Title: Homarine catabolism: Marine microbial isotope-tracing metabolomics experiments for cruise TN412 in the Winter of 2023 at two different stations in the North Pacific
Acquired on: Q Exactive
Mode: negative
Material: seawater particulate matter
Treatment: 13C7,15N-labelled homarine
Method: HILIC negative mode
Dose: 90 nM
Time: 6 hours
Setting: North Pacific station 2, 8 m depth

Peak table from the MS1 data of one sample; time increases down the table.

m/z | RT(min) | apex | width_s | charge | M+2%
188.094 | 12.28 | 4.5e4 | 19 | - | -
346.056 | 12.31 | 1.3e5 | 14 | - | -
91.021 | 12.35 | 2.8e5 | 176 | - | -
122.035 | 12.35 | 2.6e5 | 5 | - | -
89.013 | 12.35 | 1.1e5 | 6 | - | -
238.949 | 12.35 | 7.7e4 | 30 | - | -
107.037 | 12.35 | 5.5e4 | 16 | - | -
346.877 | 12.35 | 5.3e4 | 20 | - | -
148.112 | 12.35 | 4.7e4 | 46 | - | -
176.082 | 12.35 | 4.5e4 | 5 | - | -
173.046 | 12.37 | 9.5e4 | 29 | - | -
150.030 | 12.37 | 5.4e4 | 16 | - | -
198.956 | 12.37 | 4.6e4 | 58 | - | -
134.981 | 12.38 | 5.0e4 | 14 | - | -
104.034 | 12.40 | 2.8e5 | 9 | - | -
61.017 | 12.41 | 1.6e5 | 6 | - | -
85.028 | 12.45 | 7.1e4 | 147 | - | -
188.954 | 12.45 | 4.8e4 | 30 | - | -
214.933 | 12.45 | 4.7e4 | 35 | - | -
122.035 | 12.48 | 3.5e5 | 8 | - | -
74.024 | 12.48 | 2.6e5 | 15 | - | -
124.051 | 12.48 | 2.5e5 | 9 | - | -
175.062 | 12.48 | 2.4e5 | 8 | - | -
172.062 | 12.48 | 1.6e5 | 6 | - | -
214.048 | 12.48 | 1.2e5 | 12 | - | -
117.019 | 12.48 | 8.9e4 | 4 | - | -
191.093 | 12.48 | 7.3e4 | 12 | - | -
203.093 | 12.48 | 5.9e4 | 6 | - | -
143.035 | 12.48 | 4.8e4 | 8 | - | -
239.105 | 12.48 | 4.7e4 | 17 | - | -
84.027 | 12.48 | 4.7e4 | 5 | - | -
159.030 | 12.48 | 4.5e4 | 34 | - | -
84.044 | 12.48 | 4.4e4 | 18 | - | -
200.057 | 12.48 | 4.2e4 | 20 | - | -
131.035 | 12.49 | 3.9e5 | 41 | - | -
116.024 | 12.49 | 1.7e5 | 6 | - | -
174.067 | 12.49 | 6.8e4 | 17 | - | -
230.105 | 12.49 | 4.1e4 | 6 | - | -
171.138 | 12.49 | 4.1e4 | 18 | - | -
102.055 | 12.54 | 3.1e5 | 5 | - | -
116.928 | 12.54 | 2.3e5 | 203 | - | -
61.004 | 12.54 | 5.4e4 | 13 | - | -
211.912 | 12.56 | 5.3e4 | 28 | - | -
61.017 | 12.57 | 4.2e5 | 30 | - | -
291.991 | 12.57 | 5.0e4 | 13 | - | -
272.054 | 12.57 | 4.3e4 | 7 | - | -
212.236 | 12.57 | 4.2e4 | 18 | - | -
273.992 | 12.61 | 5.8e4 | 12 | - | -
208.020 | 12.62 | 9.6e4 | 12 | - | -
488.162 | 12.62 | 9.5e4 | 7 | - | -
150.052 | 12.62 | 6.4e4 | 5 | - | -
168.027 | 12.64 | 4.6e5 | 12 | 1 | -
150.059 | 12.64 | 1.4e5 | 8 | - | -
149.055 | 12.64 | 1.1e5 | 7 | - | -
107.065 | 12.64 | 1.1e5 | 9 | - | -
106.068 | 12.64 | 1.1e5 | 9 | - | -
226.018 | 12.64 | 8.9e4 | 12 | - | -
315.082 | 12.64 | 7.0e4 | 7 | - | -
337.064 | 12.64 | 6.5e4 | 6 | - | -
103.052 | 12.64 | 6.3e4 | 7 | - | -
147.042 | 12.65 | 3.5e5 | 8 | 1 | -
133.051 | 12.65 | 3.5e5 | 26 | - | -
151.056 | 12.65 | 1.3e5 | 8 | - | -
202.003 | 12.65 | 8.2e4 | 11 | - | -
337.051 | 12.65 | 5.4e4 | 8 | - | -
129.032 | 12.65 | 5.0e4 | 5 | - | -
186.025 | 12.67 | 2.0e5 | 10 | - | -
194.996 | 12.67 | 1.0e5 | 8 | - | -
174.041 | 12.67 | 7.5e4 | 11 | - | -
134.048 | 12.67 | 7.0e4 | 11 | - | -
93.033 | 12.68 | 3.0e5 | 48 | - | -
61.036 | 12.68 | 7.0e4 | 17 | - | -
72.008 | 12.68 | 6.2e4 | 15 | - | -
169.024 | 12.68 | 5.1e4 | 7 | - | -
169.051 | 12.68 | 5.0e4 | 16 | - | -
131.082 | 12.70 | 7.5e4 | 14 | - | -
174.088 | 12.70 | 5.3e4 | 11 | - | -
66.009 | 12.73 | 3.7e5 | 9 | - | -
61.001 | 12.73 | 2.8e5 | 10 | - | -
122.967 | 12.73 | 2.6e5 | 4 | - | -
110.035 | 12.73 | 2.6e5 | 30 | - | -
166.957 | 12.73 | 1.1e5 | 4 | - | -
188.939 | 12.73 | 1.0e5 | 76 | - | -
164.065 | 12.73 | 4.5e4 | 7 | - | -
214.081 | 12.76 | 1.4e5 | 153 | - | -
255.233 | 12.78 | 1.5e5 | 214 | - | -
204.089 | 12.78 | 5.7e4 | 8 | - | -
84.044 | 12.78 | 4.6e4 | 17 | - | -
181.014 | 12.79 | 6.3e4 | 14 | - | -
112.039 | 12.79 | 4.8e4 | 11 | - | -
137.046 | 12.79 | 4.6e4 | 18 | - | -
339.037 | 12.81 | 7.3e4 | 10 | - | -
193.072 | 12.81 | 6.5e4 | 17 | - | -
78.958 | 12.81 | 4.6e4 | 38 | - | -
141.965 | 12.81 | 4.3e4 | 42 | - | -
135.970 | 12.81 | 4.2e4 | 46 | - | -
166.062 | 12.82 | 1.1e5 | 8 | - | -
79.029 | 12.82 | 6.8e4 | 13 | - | -
178.062 | 12.82 | 6.4e4 | 29 | - | -
154.061 | 12.82 | 5.5e4 | 10 | - | -
